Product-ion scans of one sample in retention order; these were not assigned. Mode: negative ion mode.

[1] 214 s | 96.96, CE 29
| m/z | rel. int. |
|---|---|
| 96.85 | 100 |
| 52.72 | 4 |

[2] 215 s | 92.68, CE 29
| m/z | rel. int. |
|---|---|
| 92.83 | 100 |
| 72.90 | 1 |

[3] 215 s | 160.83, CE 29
| m/z | rel. int. |
|---|---|
| 116.85 | 100 |
| 130.89 | 50 |
| 160.67 | 29 |
| 132.85 | 18 |
| 100.72 | 16 |
| 112.90 | 15 |
| 96.81 | 14 |
| 88.78 | 11 |
| 142.93 | 10 |
| 84.81 | 9 |
| 72.85 | 7 |
| 70.75 | 6 |
| 86.76 | 5 |
| 128.56 | 5 |
| 115.96 | 4 |
| 98.90 | 4 |
| 82.61 | 4 |
| 102.84 | 4 |
| 58.71 | 4 |
| 146.84 | 3 |
| 132.17 | 2 |
| 74.60 | 2 |
| 129.71 | 2 |

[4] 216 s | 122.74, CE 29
| m/z | rel. int. |
|---|---|
| 122.83 | 100 |
| 58.72 | 4 |
| 104.84 | 4 |
| 59.69 | 4 |
| 90.73 | 3 |
| 77.94 | 3 |
| 103.92 | 2 |
| 92.67 | 2 |
| 94.72 | 2 |
| 93.75 | 2 |
| 88.83 | 2 |
| 75.92 | 1 |
| 61.98 | 1 |

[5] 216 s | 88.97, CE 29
| m/z | rel. int. |
|---|---|
| 88.77 | 100 |
| 74.88 | 1 |
| 75.92 | 1 |

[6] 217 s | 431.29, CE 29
| m/z | rel. int. |
|---|---|
| 261.13 | 100 |
| 186.94 | 83 |
| 262.10 | 9 |
| 188.12 | 6 |
| 124.92 | 4 |
| 412.24 | 3 |

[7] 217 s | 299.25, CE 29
| m/z | rel. int. |
|---|---|
| 142.99 | 100 |
| 263.11 | 43 |
| 281.08 | 40 |
| 201.02 | 30 |
| 219.15 | 18 |
| 155.01 | 17 |
| 183.11 | 17 |
| 282.05 | 16 |
| 143.96 | 10 |
| 165.11 | 9 |
| 136.92 | 8 |
| 264.32 | 8 |
| 180.95 | 7 |
| 172.88 | 6 |
| 202.03 | 6 |
| 148.80 | 6 |
| 211.12 | 6 |
| 168.86 | 6 |
| 280.09 | 6 |
| 279.18 | 5 |
| 124.90 | 5 |
| 96.87 | 5 |
| 223.16 | 5 |
| 241.13 | 5 |
| 139.05 | 5 |
| 245.19 | 5 |
| 220.14 | 4 |
| 146.88 | 4 |

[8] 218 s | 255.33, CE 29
| m/z | rel. int. |
|---|---|
| 255.27 | 100 |
| 237.31 | 42 |
| 211.17 | 18 |
| 210.24 | 15 |
| 236.40 | 15 |
| 249.04 | 13 |
| 234.27 | 9 |
| 222.96 | 9 |
| 227.11 | 6 |
| 170.06 | 6 |
| 238.38 | 5 |
| 241.01 | 5 |
| 242.81 | 5 |
| 233.29 | 5 |
| 152.96 | 5 |
| 194.92 | 4 |
| 239.07 | 4 |
| 192.19 | 4 |
| 208.59 | 4 |
| 247.25 | 4 |
| 251.96 | 4 |
| 170.99 | 4 |
| 161.73 | 4 |
| 172.25 | 3 |
| 214.64 | 3 |
| 225.90 | 3 |
| 185.07 | 3 |
| 196.92 | 3 |

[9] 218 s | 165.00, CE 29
| m/z | rel. int. |
|---|---|
| 132.99 | 100 |
| 148.85 | 98 |
| 120.92 | 84 |
| 136.89 | 76 |
| 92.73 | 69 |
| 147.00 | 68 |
| 165.09 | 63 |
| 136.10 | 60 |
| 100.87 | 46 |
| 133.90 | 30 |
| 99.87 | 28 |
| 73.84 | 23 |
| 86.80 | 23 |
| 101.85 | 22 |
| 102.91 | 20 |
| 60.70 | 19 |
| 114.94 | 18 |
| 118.80 | 18 |
| 131.87 | 18 |
| 135.03 | 17 |
| 74.83 | 16 |
| 149.95 | 15 |
| 121.91 | 13 |
| 83.76 | 10 |
| 117.84 | 9 |
| 91.75 | 9 |
| 145.91 | 9 |
| 119.67 | 9 |

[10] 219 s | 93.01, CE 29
| m/z | rel. int. |
|---|---|
| 92.84 | 100 |
| 71.94 | 1 |

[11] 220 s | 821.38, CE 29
| m/z | rel. int. |
|---|---|
| 698.34 | 100 |
| 789.47 | 17 |
| 803.38 | 7 |
| 666.47 | 5 |
| 517.28 | 4 |

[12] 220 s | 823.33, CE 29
| m/z | rel. int. |
|---|---|
| 698.48 | 100 |
| 699.35 | 35 |
| 789.37 | 6 |
| 803.44 | 5 |
| 804.46 | 3 |
| 790.39 | 3 |
| 700.35 | 2 |
| 666.47 | 2 |

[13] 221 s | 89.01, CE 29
| m/z | rel. int. |
|---|---|
| 88.74 | 100 |
| 88.01 | 10 |

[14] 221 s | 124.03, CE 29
| m/z | rel. int. |
|---|---|
| 61.77 | 100 |
| 123.84 | 57 |
| 79.88 | 47 |
| 79.13 | 17 |
| 104.80 | 7 |
| 103.92 | 6 |
| 92.70 | 3 |
| 96.87 | 3 |
| 90.77 | 3 |
| 106.00 | 3 |
| 80.85 | 2 |

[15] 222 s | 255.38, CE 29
| m/z | rel. int. |
|---|---|
| 255.22 | 100 |
| 237.23 | 78 |
| 210.93 | 42 |
| 193.21 | 20 |
| 210.20 | 14 |
| 170.67 | 13 |
| 223.05 | 11 |
| 209.22 | 10 |
| 196.68 | 9 |
| 211.92 | 9 |
| 223.84 | 7 |
| 240.89 | 6 |
| 236.01 | 6 |
| 214.90 | 6 |
| 238.28 | 6 |
| 115.02 | 6 |
| 131.93 | 6 |
| 227.02 | 5 |
| 143.07 | 5 |
| 165.09 | 5 |
| 226.18 | 5 |
| 154.95 | 4 |
| 221.16 | 4 |
| 192.06 | 4 |
| 80.76 | 4 |
| 171.44 | 3 |
| 153.96 | 3 |
| 110.97 | 3 |

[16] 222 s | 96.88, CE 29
| m/z | rel. int. |
|---|---|
| 96.78 | 100 |
| 52.74 | 3 |

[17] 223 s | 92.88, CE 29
| m/z | rel. int. |
|---|---|
| 92.79 | 100 |
| 60.89 | 1 |

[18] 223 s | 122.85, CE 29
| m/z | rel. int. |
|---|---|
| 122.94 | 100 |
| 59.83 | 4 |
| 104.87 | 4 |
| 103.67 | 4 |
| 77.81 | 3 |
| 58.75 | 2 |
| 90.82 | 2 |
| 93.96 | 1 |
| 107.86 | 1 |

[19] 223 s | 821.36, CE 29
| m/z | rel. int. |
|---|---|
| 698.32 | 100 |
| 803.33 | 34 |
| 699.37 | 15 |
| 771.45 | 5 |
| 804.37 | 5 |
| 656.38 | 4 |
| 666.44 | 4 |
| 789.44 | 3 |
| 657.39 | 3 |

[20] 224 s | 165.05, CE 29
| m/z | rel. int. |
|---|---|
| 133.00 | 100 |
| 148.89 | 79 |
| 120.83 | 69 |
| 92.79 | 62 |
| 136.95 | 58 |
| 164.98 | 57 |
| 100.81 | 53 |
| 146.85 | 43 |
| 134.03 | 29 |
| 86.85 | 29 |
| 135.99 | 26 |
| 101.74 | 24 |
| 99.88 | 23 |
| 102.90 | 17 |
| 74.74 | 16 |
| 73.56 | 16 |
| 150.01 | 15 |
| 60.79 | 14 |
| 132.01 | 12 |
| 148.18 | 12 |
| 135.20 | 12 |
| 118.87 | 11 |
| 145.94 | 11 |
| 114.75 | 9 |
| 84.88 | 9 |
| 83.83 | 9 |
| 90.87 | 9 |
| 119.82 | 8 |

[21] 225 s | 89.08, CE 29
| m/z | rel. int. |
|---|---|
| 88.69 | 100 |
| 87.95 | 12 |

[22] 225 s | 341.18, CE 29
| m/z | rel. int. |
|---|---|
| 253.10 | 100 |
| 323.10 | 41 |
| 287.25 | 21 |
| 305.25 | 9 |
| 171.09 | 6 |
| 321.99 | 4 |
| 239.10 | 4 |
| 227.11 | 2 |
| 151.03 | 2 |
| 209.13 | 2 |
| 235.20 | 2 |

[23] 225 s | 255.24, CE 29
| m/z | rel. int. |
|---|---|
| 255.20 | 100 |
| 237.10 | 71 |
| 235.96 | 39 |
| 211.02 | 20 |
| 248.64 | 14 |
| 196.65 | 13 |
| 194.20 | 12 |
| 238.22 | 12 |
| 241.02 | 9 |
| 197.40 | 8 |
| 180.93 | 7 |
| 224.15 | 7 |
| 226.69 | 6 |
| 193.09 | 6 |
| 225.66 | 5 |
| 239.13 | 5 |
| 194.99 | 5 |
| 178.85 | 5 |
| 242.04 | 5 |
| 242.78 | 5 |
| 239.93 | 5 |
| 170.12 | 5 |
| 139.11 | 3 |
| 223.10 | 3 |
| 224.89 | 3 |
| 209.93 | 3 |
| 153.26 | 3 |
| 140.73 | 3 |

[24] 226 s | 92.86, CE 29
| m/z | rel. int. |
|---|---|
| 92.87 | 100 |
| 91.93 | 16 |

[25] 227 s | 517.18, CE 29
| m/z | rel. int. |
|---|---|
| 351.10 | 100 |
| 337.09 | 19 |
| 215.09 | 10 |
| 352.10 | 10 |
| 172.90 | 3 |
| 191.00 | 3 |
| 308.07 | 2 |

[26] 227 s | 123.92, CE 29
| m/z | rel. int. |
|---|---|
| 61.79 | 100 |
| 123.91 | 79 |
| 79.66 | 71 |
| 104.91 | 11 |
| 90.82 | 7 |
| 103.81 | 5 |
| 59.63 | 4 |
| 92.87 | 3 |

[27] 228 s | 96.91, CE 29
| m/z | rel. int. |
|---|---|
| 96.77 | 100 |
| 52.72 | 5 |

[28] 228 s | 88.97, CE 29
| m/z | rel. int. |
|---|---|
| 88.71 | 100 |
| 74.90 | 1 |
| 59.99 | 1 |

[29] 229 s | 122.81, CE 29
| m/z | rel. int. |
|---|---|
| 122.89 | 100 |
| 90.67 | 7 |
| 77.78 | 5 |
| 58.84 | 2 |
| 91.69 | 1 |
| 59.99 | 1 |
| 108.87 | 1 |
| 104.86 | 1 |
| 76.93 | 1 |

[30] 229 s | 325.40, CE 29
| m/z | rel. int. |
|---|---|
| 307.26 | 100 |
| 263.23 | 60 |
| 279.23 | 28 |
| 308.25 | 19 |
| 264.26 | 11 |
| 289.27 | 9 |
| 280.25 | 6 |
| 124.93 | 3 |

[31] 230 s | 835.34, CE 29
| m/z | rel. int. |
|---|---|
| 803.48 | 100 |
| 771.54 | 21 |
| 804.43 | 8 |
| 772.46 | 3 |
| 712.48 | 2 |

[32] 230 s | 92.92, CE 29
| m/z | rel. int. |
|---|---|
| 92.77 | 100 |
| 73.03 | 1 |

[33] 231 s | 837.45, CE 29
| m/z | rel. int. |
|---|---|
| 803.34 | 100 |
| 804.41 | 62 |
| 805.38 | 17 |
| 771.41 | 15 |
| 772.39 | 11 |
| 773.50 | 4 |
| 712.43 | 3 |

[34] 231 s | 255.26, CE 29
| m/z | rel. int. |
|---|---|
| 255.27 | 100 |
| 237.29 | 46 |
| 193.16 | 24 |
| 211.16 | 23 |
| 224.99 | 22 |
| 236.59 | 16 |
| 210.44 | 13 |
| 222.89 | 12 |
| 248.89 | 11 |
| 240.93 | 11 |
| 219.24 | 8 |
| 179.06 | 5 |
| 222.05 | 5 |
| 241.93 | 5 |
| 169.06 | 5 |
| 246.00 | 5 |
| 212.07 | 5 |
| 240.25 | 4 |
| 247.89 | 4 |
| 192.18 | 4 |
| 238.43 | 4 |
| 163.01 | 4 |
| 209.14 | 2 |
| 143.71 | 2 |
| 96.96 | 2 |
| 223.88 | 2 |
| 246.92 | 2 |
| 225.92 | 2 |

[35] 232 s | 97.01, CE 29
| m/z | rel. int. |
|---|---|
| 96.74 | 100 |
| 52.68 | 3 |
| 51.00 | 1 |
| 78.93 | 1 |

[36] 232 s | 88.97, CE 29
| m/z | rel. int. |
|---|---|
| 88.68 | 100 |
| 87.73 | 8 |

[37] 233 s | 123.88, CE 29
| m/z | rel. int. |
|---|---|
| 61.78 | 100 |
| 79.66 | 96 |
| 123.83 | 64 |
| 90.85 | 5 |
| 104.88 | 3 |

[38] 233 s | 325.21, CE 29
| m/z | rel. int. |
|---|---|
| 307.26 | 100 |
| 263.19 | 53 |
| 279.24 | 30 |
| 308.29 | 18 |
| 289.15 | 12 |
| 264.14 | 8 |
| 280.31 | 4 |
| 125.02 | 2 |

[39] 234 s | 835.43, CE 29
| m/z | rel. int. |
|---|---|
| 803.45 | 100 |
| 804.53 | 38 |
| 771.41 | 32 |
| 772.45 | 16 |
| 712.23 | 5 |
| 727.51 | 5 |

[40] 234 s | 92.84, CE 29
| m/z | rel. int. |
|---|---|
| 92.85 | 100 |
| 60.90 | 1 |

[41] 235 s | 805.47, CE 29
| m/z | rel. int. |
|---|---|
| 773.35 | 100 |
| 774.41 | 36 |
| 729.45 | 11 |
| 682.39 | 6 |
| 730.57 | 4 |
| 650.39 | 4 |
| 683.46 | 3 |

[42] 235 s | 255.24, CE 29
| m/z | rel. int. |
|---|---|
| 255.25 | 100 |
| 237.22 | 68 |
| 191.80 | 18 |
| 211.03 | 17 |
| 234.20 | 16 |
| 193.12 | 16 |
| 248.97 | 13 |
| 240.14 | 13 |
| 222.99 | 11 |
| 240.81 | 10 |
| 236.09 | 10 |
| 212.02 | 9 |
| 226.00 | 8 |
| 182.91 | 7 |
| 160.67 | 6 |
| 227.12 | 6 |
| 178.73 | 5 |
| 197.08 | 5 |
| 227.97 | 4 |
| 229.07 | 4 |
| 141.17 | 4 |
| 171.09 | 4 |
| 220.97 | 3 |
| 195.33 | 3 |
| 225.15 | 3 |
| 105.02 | 3 |
| 238.34 | 3 |
| 232.21 | 3 |

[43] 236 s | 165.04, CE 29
| m/z | rel. int. |
|---|---|
| 148.85 | 100 |
| 132.80 | 73 |
| 136.96 | 72 |
| 164.93 | 60 |
| 146.77 | 53 |
| 120.74 | 46 |
| 92.91 | 43 |
| 135.96 | 31 |
| 99.85 | 30 |
| 100.79 | 27 |
| 148.20 | 20 |
| 102.81 | 18 |
| 101.89 | 18 |
| 73.83 | 18 |
| 86.90 | 18 |
| 60.92 | 14 |
| 131.92 | 13 |
| 149.83 | 13 |
| 133.92 | 12 |
| 91.94 | 12 |
| 74.86 | 11 |
| 83.93 | 11 |
| 121.88 | 10 |
| 137.99 | 9 |
| 117.77 | 9 |
| 119.78 | 8 |
| 135.03 | 7 |
| 75.86 | 7 |

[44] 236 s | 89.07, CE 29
| m/z | rel. int. |
|---|---|
| 88.73 | 100 |
| 74.89 | 1 |

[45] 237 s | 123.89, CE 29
| m/z | rel. int. |
|---|---|
| 123.85 | 100 |
| 61.78 | 73 |
| 79.81 | 64 |
| 90.80 | 18 |
| 79.19 | 15 |
| 104.92 | 6 |
| 59.94 | 2 |

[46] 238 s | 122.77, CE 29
| m/z | rel. int. |
|---|---|
| 122.80 | 100 |
| 90.74 | 4 |
| 103.83 | 3 |
| 77.70 | 2 |
| 96.72 | 1 |
| 107.87 | 1 |
| 58.93 | 1 |
| 93.85 | 1 |
| 76.91 | 1 |
| 108.96 | 1 |
| 59.91 | 1 |
| 92.91 | 1 |

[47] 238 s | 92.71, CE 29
| m/z | rel. int. |
|---|---|
| 92.73 | 100 |
| 91.80 | 13 |

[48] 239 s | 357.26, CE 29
| m/z | rel. int. |
|---|---|
| 241.01 | 100 |
| 242.09 | 6 |
| 357.29 | 3 |
| 339.40 | 3 |

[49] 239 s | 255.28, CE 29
| m/z | rel. int. |
|---|---|
| 255.16 | 100 |
| 237.27 | 66 |
| 211.03 | 24 |
| 222.91 | 24 |
| 238.19 | 18 |
| 193.09 | 15 |
| 236.40 | 15 |
| 240.45 | 14 |
| 196.90 | 14 |
| 210.32 | 11 |
| 248.67 | 10 |
| 209.46 | 10 |
| 242.27 | 10 |
| 195.16 | 10 |
| 234.19 | 7 |
| 241.12 | 6 |
| 86.88 | 6 |
| 224.07 | 5 |
| 205.98 | 5 |
| 204.18 | 5 |
| 224.77 | 4 |
| 239.15 | 4 |
| 160.20 | 4 |
| 153.88 | 3 |
| 232.85 | 3 |
| 140.06 | 3 |
| 183.10 | 3 |
| 220.98 | 3 |

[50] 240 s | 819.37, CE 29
| m/z | rel. int. |
|---|---|
| 517.35 | 100 |
| 787.27 | 23 |
| 518.42 | 17 |
| 775.45 | 13 |
| 301.09 | 12 |
| 696.39 | 10 |
| 697.42 | 9 |
| 788.44 | 9 |
| 776.58 | 4 |
| 257.14 | 4 |
| 743.47 | 4 |
| 337.20 | 4 |
| 756.60 | 3 |
| 747.36 | 2 |

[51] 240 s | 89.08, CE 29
| m/z | rel. int. |
|---|---|
| 88.80 | 100 |
| 87.93 | 9 |

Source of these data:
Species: Nicotiana tabacum
Sample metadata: method: LC-MS negative ion mode, Thermo LTQ; material: leaf; strain: White Burley
Study: M-CMV infected Nicotiana tabacum
